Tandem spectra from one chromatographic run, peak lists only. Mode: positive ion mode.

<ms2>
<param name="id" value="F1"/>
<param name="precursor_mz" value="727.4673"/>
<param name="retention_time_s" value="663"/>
<mass_to_charge>725.5002 724.9969 724.5907 724.4491 719.9160 686.4349 685.4232 664.4769 638.0219 624.4072 590.4860 559.4713 503.1928 466.3200 417.2352 409.2219 397.1898 358.2404 354.2220 353.1728 312.1360 294.1327 281.1075 261.1649 257.1006 251.8602 237.2935 206.8979 204.1331 200.1036 185.1220 175.1342 169.0707 127.1461 87.0458 79.0570</mass_to_charge>
<height>43.3 27.1 26.2 27.6 26.2 53.3 44.3 25.2 25.2 27.6 35.7 32.4 35.2 25.2 27.6 31.0 26.2 26.7 25.7 27.1 27.1 100.0 28.6 42.8 27.1 25.2 27.1 26.2 30.5 30.0 29.5 32.9 30.5 25.7 30.5 36.7</height>
</ms2>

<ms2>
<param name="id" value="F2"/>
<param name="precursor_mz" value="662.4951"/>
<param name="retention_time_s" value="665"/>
<mass_to_charge>662.4954 660.5043 659.4369 659.3727 601.4440 561.3726 554.9384 551.3663 550.4196 550.3706 547.3314 511.5978 511.5549 510.5612 499.3929 488.3387 477.3166 438.2484 421.3140 421.2854 420.3084 371.1552 336.1671 311.2992 295.1907 275.1566 226.9511 209.1511 209.0907 203.0383 176.0717 165.8193 162.0498 157.0580 156.8488 111.0451</mass_to_charge>
<height>100.0 4.7 5.0 4.6 4.8 5.1 5.2 8.2 5.4 22.6 5.8 4.6 5.5 9.0 5.6 4.9 5.1 12.7 6.1 5.6 9.0 6.4 6.0 4.6 5.4 5.2 4.6 5.8 6.1 4.9 4.8 7.0 5.6 6.2 5.2 5.6</height>
</ms2>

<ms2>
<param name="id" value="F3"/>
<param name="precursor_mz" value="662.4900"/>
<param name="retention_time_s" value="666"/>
<mass_to_charge>662.4915 659.4677 659.4265 620.9997 602.4396 557.3862 552.3729 550.3701 531.4299 526.4713 523.1514 510.5569 495.2643 480.3116 421.3109 420.3019 357.1438 337.1589 336.1730 329.2383 319.2586 295.1861 293.2255 283.2628 281.1355 262.1355 254.2840 237.1448 226.9516 190.9953 181.0831 162.0182 147.0737 125.0981 109.1068 107.9760</mass_to_charge>
<height>100.0 7.1 5.7 7.0 7.6 6.6 7.8 9.8 5.9 7.6 6.3 13.1 5.9 6.8 7.1 19.4 7.8 6.5 6.6 6.0 5.8 7.2 5.8 6.0 5.6 6.0 5.7 7.0 6.3 6.1 5.8 6.2 6.5 6.4 5.6 5.6</height>
</ms2>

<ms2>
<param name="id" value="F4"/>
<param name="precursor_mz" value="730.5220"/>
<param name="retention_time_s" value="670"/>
<mass_to_charge>730.5226 728.4495 727.9716 727.5364 727.4526 687.4286 686.4354 670.5065 649.4525 561.2780 558.3807 479.3179 478.3290 477.3168 424.2566 391.2791 297.0901 296.1439 295.2051 295.1342 294.1711 294.1331 293.1797 269.1778 266.1326 239.0912 230.1124 222.1579 211.0527 206.1374 193.1372 185.1922 164.1008 163.0584 98.0448 87.0439</mass_to_charge>
<height>100.0 8.8 6.5 9.1 11.0 6.8 6.4 12.8 9.6 6.4 7.1 8.8 8.3 22.6 8.2 25.0 7.2 6.9 6.5 29.3 6.9 35.1 6.3 6.3 7.1 7.2 6.2 7.2 6.8 9.6 6.3 6.8 7.2 8.1 8.0 7.8</height>
</ms2>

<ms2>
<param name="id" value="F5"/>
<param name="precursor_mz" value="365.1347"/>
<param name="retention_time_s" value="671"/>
<mass_to_charge>365.1360 363.1714 349.3151 345.2955 312.3226 283.2813 268.2979 246.8563 230.0882 226.9509 226.1639 192.7892 183.1898 170.0413 162.0497 133.8447 123.0815 90.9747</mass_to_charge>
<height>43.2 59.5 51.4 47.3 44.6 58.1 63.5 43.2 100.0 55.4 60.8 33.8 75.7 70.3 63.5 58.1 94.6 82.4</height>
</ms2>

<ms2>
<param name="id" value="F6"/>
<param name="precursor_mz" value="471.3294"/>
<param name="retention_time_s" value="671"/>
<mass_to_charge>471.3308 469.3823 469.3501 469.3180 467.3126 448.0685 444.4486 389.2281 355.0753 345.1182 337.1764 331.1513 329.1647 310.8313 305.9891 301.1384 291.7757 285.2454 252.8801 229.1965 216.9169 213.0095 209.0790 203.9654 184.8879 177.0648 164.1110 162.9975 159.1174 156.0555 135.0017 132.1048 92.9803 90.9766 89.0397 82.9499</mass_to_charge>
<height>100.0 20.2 11.7 13.3 13.3 11.9 15.6 12.7 16.7 17.0 13.5 16.4 12.7 12.7 16.4 12.2 11.7 15.6 12.2 17.8 14.1 15.1 17.5 13.5 13.5 16.7 13.0 11.9 16.2 15.9 18.0 16.4 15.1 16.7 12.5 17.5</height>
</ms2>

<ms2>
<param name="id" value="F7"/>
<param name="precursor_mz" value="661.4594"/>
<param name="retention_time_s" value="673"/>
<mass_to_charge>661.4598 659.5343 659.4974 658.5042 657.5361 603.4577 602.8606 601.4532 589.3533 549.3445 549.3007 480.3170 478.3148 477.3200 466.3607 461.9921 336.0406 309.2828 305.1816 298.2159 295.1874 279.1929 251.2040 218.9213 208.1852 205.8027 199.0938 191.1111 191.0204 187.8139 179.0748 177.0958 158.0903 140.9576 120.8789 117.0908</mass_to_charge>
<height>100.0 13.0 9.2 12.8 11.4 7.6 7.0 8.7 7.6 7.1 6.8 8.9 8.0 31.9 8.6 7.2 6.8 6.8 7.5 7.3 10.4 6.8 8.6 8.2 6.6 6.6 7.2 9.4 7.8 7.1 8.9 8.9 7.5 8.1 7.1 8.4</height>
</ms2>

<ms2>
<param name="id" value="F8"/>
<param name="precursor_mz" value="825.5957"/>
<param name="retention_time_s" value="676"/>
<mass_to_charge>825.6037 823.5691 821.5780 821.5234 810.6046 788.7930 662.4880 621.3338 592.4450 503.2872 502.1417 495.3669 486.3537 477.3172 475.3154 441.9469 413.2134 392.2351 391.2711 386.0274 352.1782 345.2113 334.1663 318.2315 302.0039 280.1822 273.7771 253.2443 250.1460 243.1354 203.1094 162.0121 157.1205 117.0937 102.0755 99.0792</mass_to_charge>
<height>100.0 19.0 11.7 13.1 13.8 12.4 14.5 12.2 12.4 12.6 18.0 15.2 19.0 27.4 12.2 15.7 12.6 14.5 17.1 14.3 21.5 12.2 36.3 16.9 11.9 15.5 13.8 11.7 12.2 13.1 11.7 12.9 11.7 16.6 14.8 17.1</height>
</ms2>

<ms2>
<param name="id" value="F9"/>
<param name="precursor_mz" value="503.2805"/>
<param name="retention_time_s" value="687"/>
<mass_to_charge>503.2798 501.4703 501.3817 501.3419 501.3160 498.5471 482.4776 472.4047 461.2461 458.2879 457.2744 447.2478 437.1359 399.2691 386.2215 371.1645 369.1618 369.1007 316.9167 311.1254 301.2054 299.0289 298.9636 290.2425 271.1511 252.8672 248.9908 230.0849 199.0495 186.9954 184.8830 176.0371 161.0170 158.9568 109.0991 107.9683</mass_to_charge>
<height>100.0 14.7 13.0 13.4 11.5 8.9 12.5 14.5 9.6 9.6 18.7 8.9 11.1 9.8 8.7 13.2 10.2 13.2 8.9 10.6 11.3 8.7 10.6 10.6 9.8 11.5 9.6 9.8 16.0 10.0 14.0 9.6 15.7 11.5 15.7 10.2</height>
</ms2>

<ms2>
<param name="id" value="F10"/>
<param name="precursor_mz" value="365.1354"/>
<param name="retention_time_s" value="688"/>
<mass_to_charge>365.1318 363.1668 352.3904 349.3259 336.2057 324.3814 319.3775 307.7370 306.1592 305.1514 296.8774 293.0774 240.8617 234.2772 227.9520 226.1069 211.8619 183.1823 163.0735 162.9973 162.0495 149.1333 134.9969 132.9926 90.9784</mass_to_charge>
<height>66.2 64.8 54.1 41.9 35.1 50.0 85.2 100.0 93.3 43.2 68.9 55.4 35.1 93.3 78.4 63.5 64.8 67.6 50.0 59.5 52.7 43.2 45.9 87.8 72.9</height>
</ms2>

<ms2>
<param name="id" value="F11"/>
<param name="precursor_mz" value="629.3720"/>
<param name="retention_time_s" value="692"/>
<mass_to_charge>629.3698 627.5214 626.9626 599.4075 595.0982 561.3250 554.3293 543.4127 540.1597 517.4639 499.3381 498.2725 496.2776 492.4455 456.5070 454.8053 445.9879 438.2177 425.1292 375.2371 363.0762 355.0154 352.3833 349.3077 326.9970 289.1499 287.9950 265.1918 242.3018 216.9223 200.9502 181.0896 131.1082 108.1275 84.0434 82.9426</mass_to_charge>
<height>100.0 5.7 6.2 7.0 5.8 8.2 5.0 5.6 5.5 5.7 7.0 5.3 5.4 6.1 6.2 8.1 5.5 5.3 7.5 7.4 6.3 5.5 6.1 5.7 6.1 5.0 7.5 5.5 5.1 5.8 5.0 5.1 9.7 6.5 5.8 5.6</height>
</ms2>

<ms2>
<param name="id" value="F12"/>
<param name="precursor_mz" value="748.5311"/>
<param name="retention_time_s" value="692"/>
<mass_to_charge>748.5324 745.5593 745.5357 745.5217 744.5419 709.4938 703.4233 703.3876 702.4027 689.5209 688.5095 671.4174 667.5292 666.5266 637.5093 636.4026 613.4178 613.3193 612.4728 577.3859 556.4187 554.3948 551.3332 426.9757 410.9526 410.8600 320.1522 316.2026 281.8177 275.1267 268.9463 266.1726 263.1582 210.0748 161.0945 118.0224</mass_to_charge>
<height>100.0 13.3 11.0 18.0 11.8 8.8 10.2 11.2 21.1 22.2 24.8 10.9 12.9 17.5 8.5 10.7 8.5 9.8 8.8 16.3 9.1 9.0 9.3 8.8 8.8 9.0 12.9 10.9 9.6 8.4 8.8 9.5 8.8 9.0 9.3 9.1</height>
</ms2>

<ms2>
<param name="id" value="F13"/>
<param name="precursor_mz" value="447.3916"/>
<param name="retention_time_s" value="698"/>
<mass_to_charge>445.3889 445.3213 445.2379 444.4074 444.3694 414.4405 403.2663 400.2310 399.2467 380.2121 379.1004 361.1949 358.1788 336.2123 315.8305 315.1808 310.9565 310.0282 308.9580 274.9643 247.0898 243.9413 242.8490 240.9691 226.9521 216.1333 202.9581 177.0668 176.0677 151.1449 151.0007 133.0955 122.0753 107.9658 90.9776 82.9876</mass_to_charge>
<height>20.5 22.7 100.0 11.5 14.2 13.2 17.6 15.4 13.2 12.0 13.5 10.0 12.7 11.2 9.8 10.5 13.0 11.0 13.0 10.8 12.0 13.9 10.5 16.4 15.6 10.8 12.5 10.8 12.5 14.2 13.5 13.7 10.3 15.2 25.4 13.2</height>
</ms2>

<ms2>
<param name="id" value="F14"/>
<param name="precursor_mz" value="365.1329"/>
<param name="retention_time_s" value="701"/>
<mass_to_charge>365.1375 305.1410 241.1580 228.9526 183.1809 182.1504 181.9171 173.9832 102.1054</mass_to_charge>
<height>74.6 54.0 36.5 39.7 96.8 81.0 100.0 60.3 42.8</height>
</ms2>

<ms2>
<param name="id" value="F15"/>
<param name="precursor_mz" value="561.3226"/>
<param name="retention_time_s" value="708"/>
<mass_to_charge>561.3225 559.5854 559.5123 559.4743 559.4371 559.3786 558.4924 558.4360 541.5736 516.4462 516.3242 515.3187 515.1234 513.6265 503.2715 483.0015 459.7997 458.2494 457.3095 444.8796 419.7149 399.1140 356.9088 310.3148 285.1073 284.8120 282.2808 272.0782 137.1301 124.0381 101.9607 47.9949</mass_to_charge>
<height>100.0 9.8 15.7 8.0 18.0 59.7 9.0 8.6 12.3 11.7 8.6 11.9 13.9 7.2 10.0 7.8 7.4 6.8 8.8 9.0 10.0 6.7 10.8 15.1 8.2 7.8 12.5 10.2 10.4 9.4 12.7 10.0</height>
</ms2>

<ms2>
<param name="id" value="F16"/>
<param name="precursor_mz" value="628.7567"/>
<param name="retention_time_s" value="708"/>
<mass_to_charge>628.7607 626.5485 626.0809 625.8820 621.4041 590.3398 587.4445 586.4326 585.5180 564.9991 561.3289 549.2897 531.3746 530.4314 530.3700 526.3625 505.3344 484.4618 478.5511 475.2908 474.3077 473.2863 438.2961 412.2749 407.3010 380.2515 379.2482 363.2234 351.2306 265.1922 244.1616 223.1453 215.1440 186.1264 117.1083 117.0903</mass_to_charge>
<height>14.6 12.1 10.8 16.6 10.8 10.8 24.7 100.0 11.9 11.5 11.9 11.3 24.5 24.7 53.0 13.5 10.8 14.6 13.0 13.0 14.3 10.6 14.1 10.4 14.8 12.4 15.5 11.0 15.7 13.2 13.2 13.9 32.0 11.3 13.9 15.7</height>
</ms2>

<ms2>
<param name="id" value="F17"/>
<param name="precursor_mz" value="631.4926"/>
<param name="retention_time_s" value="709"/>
<mass_to_charge>629.7512 629.4372 628.7509 628.5246 588.4505 587.4391 586.4344 534.7521 532.3784 531.3748 530.3749 512.7025 504.2885 500.6078 476.3663 476.3145 475.3136 474.3118 420.2520 419.2646 418.2504 416.2232 408.0509 374.3123 368.8479 363.3441 337.1388 324.1981 315.3256 307.2239 275.1226 265.1950 255.1510 225.7718 221.0799 169.0933</mass_to_charge>
<height>10.7 17.0 16.7 7.4 13.1 33.9 62.3 8.3 14.9 49.0 100.0 7.4 7.8 8.1 8.7 16.1 23.9 79.9 15.5 9.8 23.4 7.7 10.2 7.2 7.7 7.2 9.3 7.2 8.6 8.0 9.6 9.2 8.9 7.4 9.8 7.5</height>
</ms2>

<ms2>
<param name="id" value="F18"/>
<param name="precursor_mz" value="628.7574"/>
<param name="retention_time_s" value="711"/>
<mass_to_charge>628.7599 626.3962 626.2781 588.4424 587.4368 586.4410 585.8289 571.4498 531.3787 530.4509 530.3741 522.3688 475.3124 470.2692 459.3703 458.2292 422.8659 410.8563 388.9030 383.2120 381.2610 352.9100 316.9916 305.8642 270.9749 265.1918 244.1744 235.8991 235.1212 233.1802 215.1387 210.1527 193.0766 186.1214 158.9646 133.0846</mass_to_charge>
<height>23.1 7.3 7.2 12.6 36.5 100.0 7.5 7.1 19.3 7.6 55.9 7.6 7.1 9.5 8.0 6.9 8.1 7.7 7.7 7.2 7.5 7.1 7.1 8.6 9.1 7.3 7.7 6.8 9.0 7.3 8.7 6.9 7.7 10.9 8.4 7.9</height>
</ms2>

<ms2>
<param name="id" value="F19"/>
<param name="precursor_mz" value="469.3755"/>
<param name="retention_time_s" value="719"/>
<mass_to_charge>469.3698 467.5302 467.1863 466.5249 441.3351 428.3849 425.3210 401.0065 397.9788 385.1787 328.7782 307.0048 299.1833 298.3520 287.1646 282.0809 268.8154 264.9864 260.0135 216.9263 200.9554 198.9624 182.9372 180.0262 179.1790 176.0739 174.0538 162.9972 162.9388 162.0519 142.8215 140.9555 134.0261 107.9620 93.0684 90.9764</mass_to_charge>
<height>100.0 78.9 62.2 47.8 77.8 42.2 47.8 47.8 44.4 56.7 68.9 66.7 40.0 56.7 58.9 73.3 42.2 42.2 57.8 64.5 46.7 40.0 62.2 63.3 45.6 64.5 51.1 50.0 50.0 75.5 40.0 60.0 81.1 47.8 55.6 63.3</height>
</ms2>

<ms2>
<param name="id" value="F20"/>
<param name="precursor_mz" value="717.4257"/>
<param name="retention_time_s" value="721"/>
<mass_to_charge>717.4241 714.6259 631.5054 582.3840 564.4189 555.4672 548.3855 514.9957 509.0377 503.3485 499.2769 498.2853 497.2777 495.1711 486.5739 483.5048 477.2932 447.0045 420.2452 409.7687 393.2940 385.1912 372.9225 360.2031 311.9222 309.1093 273.1880 255.1613 243.1287 226.9688 216.9203 186.1186 117.0912 113.1328 107.9725 87.0421</mass_to_charge>
<height>36.6 10.7 11.6 12.2 11.4 12.6 10.7 13.8 11.2 11.2 19.2 47.9 100.0 11.8 11.6 10.3 13.2 10.9 12.8 11.4 10.1 10.7 11.8 11.2 13.6 11.4 14.1 14.3 10.9 11.6 10.1 12.2 10.3 12.8 10.7 11.4</height>
</ms2>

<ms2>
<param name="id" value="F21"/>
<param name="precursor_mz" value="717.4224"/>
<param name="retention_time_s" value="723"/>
<mass_to_charge>717.4271 679.0145 608.4171 583.0013 549.4151 507.3067 500.8929 498.3402 498.2780 498.0406 497.2751 497.0873 496.2786 482.2587 453.3090 452.3022 446.8228 417.2340 409.2528 404.9450 402.9992 389.1252 387.1905 382.8957 231.0869 226.9555 221.2043 221.1481 216.9262 209.1360 186.1250 176.0628 162.0417 137.0974 117.0910 95.0871</mass_to_charge>
<height>17.9 5.6 12.7 6.3 5.7 6.5 5.1 6.8 29.5 7.2 100.0 7.1 6.4 5.7 5.0 8.7 6.6 5.2 5.2 5.7 5.2 5.2 6.0 5.4 5.4 5.6 6.1 6.0 5.6 8.4 6.9 10.9 5.0 5.4 5.6 5.4</height>
</ms2>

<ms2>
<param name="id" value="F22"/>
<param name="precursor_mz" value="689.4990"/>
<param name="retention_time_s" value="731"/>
<mass_to_charge>689.4969 687.5046 687.3729 687.1072 686.9404 686.4449 671.0225 615.3114 603.9731 597.2839 577.3976 554.9861 547.3415 525.0402 523.3379 489.3108 488.8931 468.3105 465.2826 429.2925 395.3200 394.8340 351.8619 343.2161 339.1586 291.9903 268.0121 227.9528 226.9934 219.0552 216.9273 173.0934 162.0549 115.0846 107.9645 90.9787</mass_to_charge>
<height>100.0 18.2 15.3 13.0 11.6 24.8 12.7 12.3 13.2 13.0 15.8 14.4 12.0 13.2 12.7 18.2 14.6 17.2 11.3 16.7 14.9 13.9 12.3 12.7 12.0 13.2 12.3 11.8 13.0 13.0 22.9 13.0 13.4 16.0 17.0 14.1</height>
</ms2>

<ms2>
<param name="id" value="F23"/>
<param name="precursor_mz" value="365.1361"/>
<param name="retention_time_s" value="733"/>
<mass_to_charge>363.1947 322.1309 302.2079 300.2034 237.1042 183.1895 176.0642 170.9659 164.0326 162.9980 161.0269 141.0813 90.9807</mass_to_charge>
<height>31.7 61.4 63.4 46.5 37.6 43.6 100.0 58.4 57.4 40.6 78.2 53.5 59.4</height>
</ms2>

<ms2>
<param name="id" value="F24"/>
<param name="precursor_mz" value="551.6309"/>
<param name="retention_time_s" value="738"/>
<mass_to_charge>551.6309 549.5008 549.3983 549.3384 547.4616 544.3496 520.5939 512.4030 509.3814 508.9753 483.2299 481.3657 470.3210 427.2924 416.3060 411.1707 407.2899 350.2300 343.1161 312.9204 310.8421 301.1473 292.9554 281.2909 277.0659 276.9535 270.7295 268.2949 262.0666 241.1183 227.9644 216.9299 201.0941 176.0665 158.9596 89.0623</mass_to_charge>
<height>100.0 14.0 10.5 12.1 9.0 12.9 11.4 11.6 14.4 12.5 11.0 13.5 10.8 10.5 11.2 10.5 11.6 11.0 11.4 14.8 11.8 9.9 11.8 10.1 15.3 11.0 10.3 9.0 11.2 15.7 13.8 15.9 14.0 10.5 12.3 10.8</height>
</ms2>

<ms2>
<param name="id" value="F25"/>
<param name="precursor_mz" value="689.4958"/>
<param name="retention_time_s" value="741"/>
<mass_to_charge>689.4957 686.4322 685.5592 685.4708 630.9515 580.3854 579.3802 578.3588 577.3661 545.8626 533.3764 519.3336 468.2022 468.1721 465.2654 454.1615 431.2629 425.1213 403.3078 355.1767 353.1415 342.0380 241.0688 239.0576 228.0545 226.9570 218.9136 216.9226 198.0890 197.0764 195.0650 169.0526 167.0708 137.1349 134.0196 104.9677</mass_to_charge>
<height>100.0 15.6 7.2 9.2 7.5 9.2 20.8 12.9 26.2 7.0 7.4 7.4 7.1 8.5 7.6 6.5 8.5 6.5 8.8 7.7 7.7 8.1 10.3 8.1 7.6 9.0 9.7 11.5 7.6 8.6 6.6 11.1 8.8 7.9 7.5 8.3</height>
</ms2>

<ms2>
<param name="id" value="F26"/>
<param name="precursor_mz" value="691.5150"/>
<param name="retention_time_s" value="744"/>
<mass_to_charge>691.5163 689.5961 689.5001 663.8053 613.5555 609.4360 579.5214 579.3874 577.3744 574.4850 561.3954 533.4487 485.9771 465.2428 464.9849 449.2622 444.4688 421.0925 420.8827 396.8374 369.1918 356.1615 355.2916 351.9496 314.2075 312.3004 296.8184 294.9377 290.1299 264.1806 242.2836 237.1084 216.9314 158.9632 157.1214 101.0943</mass_to_charge>
<height>100.0 6.3 38.0 3.7 3.6 4.0 3.8 12.7 8.4 5.1 3.4 4.2 4.3 4.4 4.1 4.0 4.2 3.6 3.8 3.4 4.2 3.5 3.8 3.4 3.4 3.7 3.6 3.8 4.0 4.4 4.5 3.4 4.0 3.4 3.3 5.5</height>
</ms2>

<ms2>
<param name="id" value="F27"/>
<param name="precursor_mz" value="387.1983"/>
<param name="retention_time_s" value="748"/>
<mass_to_charge>387.2032 385.2578 385.1878 384.4313 384.2871 349.2450 343.2010 341.1939 338.1449 325.3338 324.9767 324.3252 324.2461 302.2801 287.1459 286.9842 283.1445 269.2336 263.1556 256.9623 252.9721 229.2269 214.1573 185.8884 184.8823 168.0333</mass_to_charge>
<height>100.0 20.3 8.3 9.0 8.3 11.0 10.0 28.8 10.0 5.0 8.5 28.1 11.0 6.5 9.8 9.5 7.8 11.5 17.0 16.5 10.8 14.8 11.0 11.0 32.1 13.5</height>
</ms2>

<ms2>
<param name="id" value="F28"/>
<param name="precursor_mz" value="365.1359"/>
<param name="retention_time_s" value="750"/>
<mass_to_charge>363.1530 349.3383 309.1346 278.1528 263.1269 256.3000 240.2675 227.0443 226.9485 226.2183 221.0782 185.1684 166.1602 163.0487 162.0548 158.9698 143.0051 96.9204 90.9750</mass_to_charge>
<height>47.9 43.8 38.0 41.3 37.2 37.2 36.4 33.9 38.0 42.1 30.6 28.9 39.7 51.2 46.3 57.9 21.5 33.1 100.0</height>
</ms2>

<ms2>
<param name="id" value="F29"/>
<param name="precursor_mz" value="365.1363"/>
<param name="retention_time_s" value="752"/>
<mass_to_charge>363.2783 363.1722 343.4080 318.3212 309.1628 307.1179 279.2848 275.0651 265.0849 261.9290 255.0606 209.0970 197.1115 188.1315 186.9881 183.1972 182.8494 172.0803 161.0169 109.1058 104.0271 97.1006 90.9773</mass_to_charge>
<height>51.9 58.0 66.7 58.0 43.2 56.8 82.7 30.9 49.4 39.5 34.6 91.4 62.9 38.3 33.3 83.9 42.0 92.6 72.9 100.0 75.3 64.2 79.0</height>
</ms2>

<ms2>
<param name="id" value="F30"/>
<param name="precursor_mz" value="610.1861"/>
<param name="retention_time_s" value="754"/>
<mass_to_charge>600.9528 588.3675 568.4798 440.1434 420.0262 419.9936 415.0408 402.9772 376.0919 374.0760 373.0722 372.1625 371.1012 357.0688 356.0698 355.0699 344.9727 313.1108 301.0567 299.0606 285.0092 281.0498 267.0007 265.1138 255.0063 241.0878 239.1993 239.0948 227.0473 222.1021 221.0838 167.0520 149.0634 149.0448 147.0670 123.9390</mass_to_charge>
<height>15.0 14.6 13.5 13.2 13.0 15.2 19.9 13.9 13.7 16.1 12.6 12.8 15.2 16.6 27.1 100.0 22.7 13.0 19.6 43.0 16.3 25.4 25.6 15.7 13.2 16.8 14.1 41.9 15.0 12.8 25.6 14.6 12.6 14.3 31.3 13.9</height>
</ms2>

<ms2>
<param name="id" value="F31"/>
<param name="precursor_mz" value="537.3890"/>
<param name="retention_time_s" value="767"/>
<mass_to_charge>537.3877 535.4434 480.3103 479.3524 467.2119 465.2171 463.4009 449.4035 445.2915 387.1292 371.1608 370.2099 316.9814 311.2878 311.0844 283.2610 282.2793 281.2914 269.8477 263.1206 257.2654 256.2545 254.2421 242.9467 226.9548 216.9160 204.9442 200.9765 179.1005 176.0615 174.0500 170.9093 162.9909 139.0704 120.0056 107.9654</mass_to_charge>
<height>100.0 3.8 3.9 5.3 4.0 4.1 4.1 5.7 6.2 4.6 3.6 3.9 3.5 17.6 4.5 4.5 11.6 5.4 3.5 4.0 3.9 6.2 5.1 4.7 6.3 5.3 4.5 4.3 5.6 5.3 6.4 4.4 5.7 4.8 4.7 4.6</height>
</ms2>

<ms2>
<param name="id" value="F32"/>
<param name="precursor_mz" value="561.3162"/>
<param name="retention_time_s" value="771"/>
<mass_to_charge>561.3173 559.5698 559.5101 559.3754 559.2172 558.4348 557.8970 543.2322 527.2781 524.0648 523.3642 516.3163 515.3150 505.2909 503.2731 496.9736 487.0568 485.4349 461.2727 452.7690 441.3073 402.7056 300.9377 282.2747 282.0391 268.2632 258.1018 242.9312 228.9600 225.0424 222.9746 215.1193 213.0019 162.0483 125.0178 117.0623</mass_to_charge>
<height>100.0 9.8 24.0 55.0 10.7 16.6 11.8 9.0 9.8 11.4 12.7 8.3 25.8 10.9 10.7 8.5 8.5 11.1 9.2 10.7 9.8 9.6 10.9 9.8 12.9 12.9 10.9 9.6 12.2 10.0 12.9 12.0 9.0 8.5 15.5 10.3</height>
</ms2>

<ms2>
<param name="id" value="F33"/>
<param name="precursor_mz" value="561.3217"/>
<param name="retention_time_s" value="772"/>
<mass_to_charge>561.3199 559.5136 559.3764 559.2869 558.4718 557.4241 554.2465 552.2546 516.3130 515.3061 514.3860 495.1816 481.8380 479.2147 473.2757 463.8048 451.1092 442.2401 438.9562 438.1819 422.6670 417.2041 411.3090 383.3224 371.1527 355.1557 352.9712 337.1014 320.0692 307.8122 287.1573 282.2701 268.1890 242.2787 208.8020</mass_to_charge>
<height>75.2 39.5 100.0 9.3 10.4 11.4 10.6 13.1 11.4 16.6 11.2 10.9 15.0 14.4 13.1 10.9 15.0 14.2 9.3 12.8 10.1 10.4 16.9 9.3 12.5 11.4 8.2 13.6 11.4 8.4 10.6 9.0 12.8 11.7 8.2</height>
</ms2>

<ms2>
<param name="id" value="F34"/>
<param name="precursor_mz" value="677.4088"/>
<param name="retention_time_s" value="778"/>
<mass_to_charge>677.4048 675.4533 664.5532 664.4590 663.4498 652.4429 644.3690 642.3068 608.3892 607.3880 595.8453 554.6523 552.3316 551.3264 539.3946 538.3865 537.4196 505.3352 496.2718 495.2641 471.2307 461.0417 459.4509 440.2126 438.2884 411.2872 386.7377 383.3791 363.1630 303.1824 293.8745 265.1973 255.2820 217.0819 211.0498 117.0956</mass_to_charge>
<height>94.1 12.9 9.8 29.8 70.4 8.8 8.8 8.8 26.9 80.0 9.1 9.5 34.7 100.0 9.1 14.9 16.6 9.5 17.9 76.1 9.8 10.0 10.3 10.0 9.0 10.0 11.5 10.0 9.1 9.0 8.6 8.8 14.0 10.3 9.5 9.5</height>
</ms2>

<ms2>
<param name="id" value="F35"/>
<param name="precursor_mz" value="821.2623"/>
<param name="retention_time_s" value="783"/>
<mass_to_charge>782.8276 703.3289 687.3190 686.4083 686.3146 685.4385 685.3154 685.1625 675.7338 613.0718 578.1904 443.8706 244.1152 189.0417 186.0853 161.9929 161.0531 158.1014 156.1091 154.0870</mass_to_charge>
<height>4.4 4.5 15.1 5.0 56.2 6.4 100.0 5.3 4.0 4.1 4.5 4.1 4.8 4.3 4.6 4.5 4.1 4.6 11.1 4.3</height>
</ms2>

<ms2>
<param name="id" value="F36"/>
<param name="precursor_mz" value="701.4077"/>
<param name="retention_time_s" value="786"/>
<mass_to_charge>701.4045 699.4806 698.9470 698.4756 697.4252 687.4653 687.4131 686.4387 685.8348 685.4392 663.4382 657.3983 608.3837 607.3998 561.3299 552.3289 551.3400 546.4524 495.2952 495.2509 491.3434 470.6959 453.8436 452.2865 440.2927 434.3023 432.2541 389.2361 362.9286 350.1471 322.7869 322.1571 294.9491 286.1426 245.1073 226.9504</mass_to_charge>
<height>100.0 16.3 20.5 19.8 9.9 8.5 7.6 11.3 12.9 10.6 7.8 10.1 14.5 9.7 7.6 11.0 6.4 11.3 12.0 7.6 8.7 8.0 10.6 10.1 9.9 14.0 14.0 11.5 6.0 12.2 8.3 12.0 10.8 11.3 13.8 18.6</height>
</ms2>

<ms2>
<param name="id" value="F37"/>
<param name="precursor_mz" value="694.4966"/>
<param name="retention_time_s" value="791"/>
<mass_to_charge>692.4545 691.4609 664.4507 663.4567 609.3923 608.3923 607.3878 606.6631 593.7037 553.3422 552.5183 552.4183 552.3369 551.3301 502.7567 496.2672 495.2689 451.2437 440.2226 421.9116 420.8929 402.0240 394.8971 362.6907 358.9562 352.8844 333.9980 319.0092 252.8807 243.9514 226.9535 216.9207 215.1245 158.9618 117.0958 106.9692</mass_to_charge>
<height>24.7 19.2 56.4 97.7 26.1 42.7 92.0 11.6 12.6 16.0 15.7 14.2 40.4 100.0 9.8 28.5 44.5 12.8 12.1 10.7 11.4 10.3 10.7 11.2 11.6 10.0 11.2 10.0 12.6 10.5 29.5 39.0 9.8 15.5 11.0 10.1</height>
</ms2>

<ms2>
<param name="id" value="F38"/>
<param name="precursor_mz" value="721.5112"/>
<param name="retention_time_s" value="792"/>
<mass_to_charge>686.4389 685.5499 685.4376 607.3921 551.3311 495.2756 243.9446 242.9241 226.9509 158.9640</mass_to_charge>
<height>6.7 5.0 100.0 5.6 4.4 6.2 4.1 5.1 19.8 10.8</height>
</ms2>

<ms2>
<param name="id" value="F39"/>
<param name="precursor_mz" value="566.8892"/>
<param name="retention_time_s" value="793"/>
<mass_to_charge>565.3179 564.3884 495.9334 471.4820 430.9209 364.7988 363.2210 362.9218 348.9927 336.9435 318.9524 312.2846 311.2316 309.8269 298.0132 294.9292 292.9183 276.1637 268.2692 249.1578 228.9580 227.9857 227.9542 226.9515 226.8699 215.1215 207.0264 200.9591 190.7772 180.0696 159.9665 158.9874 158.9633 158.9197 140.0677 90.9772</mass_to_charge>
<height>7.4 7.6 10.8 7.4 5.7 6.6 8.7 9.4 7.6 11.3 6.6 9.2 7.6 5.9 5.9 10.9 9.4 7.7 12.5 6.2 8.5 7.2 14.5 100.0 9.6 7.9 6.2 8.1 11.3 13.0 10.9 13.2 87.0 8.9 7.4 27.4</height>
</ms2>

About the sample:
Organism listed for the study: Homo sapiens
Acquired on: maXis
Preparation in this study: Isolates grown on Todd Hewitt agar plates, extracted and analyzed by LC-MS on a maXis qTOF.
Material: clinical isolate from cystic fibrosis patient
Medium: Todd Hewitt agar
Title: CF Strains Todd Hewitt Agar
